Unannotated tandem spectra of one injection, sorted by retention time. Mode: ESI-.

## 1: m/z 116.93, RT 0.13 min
mz,intensity
116.93,100

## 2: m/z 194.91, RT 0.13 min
mz,intensity
176.90,100

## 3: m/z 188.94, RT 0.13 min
mz,intensity
126.91,100

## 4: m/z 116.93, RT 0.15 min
mz,intensity
116.93,100

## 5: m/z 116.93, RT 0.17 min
mz,intensity
116.93,100

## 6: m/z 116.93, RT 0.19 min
mz,intensity
116.93,100

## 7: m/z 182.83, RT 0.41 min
mz,intensity
181.84,100

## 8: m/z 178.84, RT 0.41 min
mz,intensity
178.84,100

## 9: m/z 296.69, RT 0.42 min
mz,intensity
144.91,63
216.90,56
296.69,100

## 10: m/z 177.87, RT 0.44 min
mz,intensity
160.84,100

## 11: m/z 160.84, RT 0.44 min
mz,intensity
101.07,55
160.84,100

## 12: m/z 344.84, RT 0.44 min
mz,intensity
126.90,100
270.84,90

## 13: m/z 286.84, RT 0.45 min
mz,intensity
182.83,100
184.82,29
204.91,21
242.91,46
286.74,18

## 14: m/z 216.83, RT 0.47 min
mz,intensity
172.84,100
174.84,9

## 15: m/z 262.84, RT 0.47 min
mz,intensity
126.91,100
164.07,11
172.84,78
174.84,19
218.83,41
220.83,12

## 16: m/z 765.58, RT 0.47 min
mz,intensity
160.47,56
373.77,100
376.73,51
382.83,51
470.71,41
472.73,49
473.68,71

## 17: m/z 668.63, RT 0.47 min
mz,intensity
180.83,55
182.83,39
216.80,46
278.72,38
280.71,46
346.74,43
375.77,46
416.62,41
444.63,100

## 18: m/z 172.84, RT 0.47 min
mz,intensity
108.79,5
112.80,2
128.05,7
128.83,6
128.89,29
130.10,2
157.95,4
157.96,7
158.97,3
172.84,100

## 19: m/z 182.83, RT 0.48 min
mz,intensity
168.16,5
180.83,60
180.84,22
181.05,13
182.83,100

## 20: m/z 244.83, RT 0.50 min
mz,intensity
126.91,27
172.84,100
174.84,11

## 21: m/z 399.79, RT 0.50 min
mz,intensity
126.91,100
146.95,25
148.94,21
160.85,41
170.85,53
172.84,82
182.83,31
190.92,21
202.90,54
214.83,25
250.76,41
260.81,25
270.85,19

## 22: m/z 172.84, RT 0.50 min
mz,intensity
126.90,22
127.96,1
128.89,40
130.89,9
137.52,1
155.95,4
156.96,1
157.95,1
157.97,2
170.85,50
170.97,2
172.84,100

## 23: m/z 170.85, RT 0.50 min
mz,intensity
100.09,4
119.15,5
126.90,38
155.95,6
160.09,2
170.64,2
170.72,2
170.85,100

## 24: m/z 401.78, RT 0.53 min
mz,intensity
126.91,100
146.95,93
160.84,53
170.85,47
172.84,31
176.92,41
178.92,37
184.93,32
214.81,26

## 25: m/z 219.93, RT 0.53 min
mz,intensity
174.84,100

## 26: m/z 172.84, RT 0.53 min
mz,intensity
100.97,2
125.41,2
126.90,22
128.89,24
130.58,2
130.89,4
130.90,2
155.95,7
157.97,2
170.85,47
172.82,2
172.84,100
172.97,2

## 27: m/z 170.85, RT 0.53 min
mz,intensity
119.14,3
126.90,55
127.48,3
127.96,3
141.97,3
155.83,3
155.95,21
170.84,100

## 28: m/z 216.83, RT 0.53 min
mz,intensity
170.85,41
172.84,100
174.84,49

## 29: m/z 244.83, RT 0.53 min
mz,intensity
172.84,100

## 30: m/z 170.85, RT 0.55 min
mz,intensity
126.90,41
155.95,12
170.84,100

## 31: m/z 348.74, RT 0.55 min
mz,intensity
126.91,20
142.91,13
144.91,19
172.84,4
180.83,4
182.83,10
184.82,3
186.90,8
188.90,14
214.80,3
219.77,2
237.83,6
239.82,18
241.82,11
265.82,31
266.83,3
267.82,100
268.82,11
268.84,3
269.82,41
346.74,23
348.74,35

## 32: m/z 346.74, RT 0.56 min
mz,intensity
120.91,4
126.91,72
142.91,25
144.91,10
172.84,8
182.83,6
186.90,18
188.90,16
189.91,3
214.83,2
217.77,7
219.77,3
237.83,11
239.82,19
241.82,7
246.82,3
262.84,3
264.84,3
265.82,62
266.83,5
267.82,100
268.83,9
269.82,24
304.75,3
344.67,5
344.74,14
346.74,45

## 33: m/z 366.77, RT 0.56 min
mz,intensity
126.90,33
148.92,27
170.85,93
172.84,100
174.84,28
182.82,46
184.82,21
204.91,82
206.91,35
216.83,24
230.87,22
252.75,51

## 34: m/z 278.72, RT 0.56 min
mz,intensity
126.90,21
172.84,100
174.84,55
200.84,46
278.72,58

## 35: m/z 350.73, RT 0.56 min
mz,intensity
126.91,23
138.59,3
142.91,9
144.91,31
170.85,4
184.82,7
186.90,10
187.91,4
188.90,22
189.90,4
200.85,3
214.80,8
216.80,5
216.80,5
224.84,3
236.91,7
239.83,19
241.82,16
266.83,3
267.82,87
268.82,12
269.82,100
270.82,13
270.84,3
271.05,3
288.73,3
304.74,3
306.74,4
306.75,3
348.73,69
350.74,23

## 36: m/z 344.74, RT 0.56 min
mz,intensity
110.97,3
126.91,100
142.91,17
144.91,6
170.85,2
180.83,3
180.98,3
182.82,3
186.90,21
188.90,5
214.82,3
214.83,3
215.77,5
217.76,6
218.85,3
219.77,4
237.83,19
239.83,13
239.84,4
244.83,4
258.81,6
260.84,5
262.84,17
264.84,8
265.82,95
266.82,5
267.82,96
268.82,5
268.82,5
268.85,3
269.82,3
284.08,3
300.75,3
342.67,3
344.68,7
344.74,18

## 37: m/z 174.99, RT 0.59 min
mz,intensity
132.98,22
174.84,100

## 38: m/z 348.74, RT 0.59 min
mz,intensity
109.79,7
142.92,25
143.92,7
144.91,47
184.82,8
186.90,32
188.90,41
220.94,7
221.76,11
239.82,63
240.83,13
241.82,57
267.82,100
268.82,23
269.82,74
348.74,16

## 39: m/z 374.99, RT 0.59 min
mz,intensity
116.34,5
126.91,17
172.84,21
173.01,19
174.99,10
177.87,9
179.87,8
180.83,5
217.00,100
238.90,19
258.81,6
294.69,21
296.68,5

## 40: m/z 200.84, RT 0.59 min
mz,intensity
116.95,52
118.91,34
120.91,61
157.03,46
159.00,37
160.98,42
174.99,100
200.84,58
201.02,39

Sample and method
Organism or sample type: Asparagopsis taxiformis
Acquired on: Bruker timsTOF
Sampling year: 2023
Material: gametophyte thalli
Time: Winter
Sample: site: Shikmona; month: 2
Title: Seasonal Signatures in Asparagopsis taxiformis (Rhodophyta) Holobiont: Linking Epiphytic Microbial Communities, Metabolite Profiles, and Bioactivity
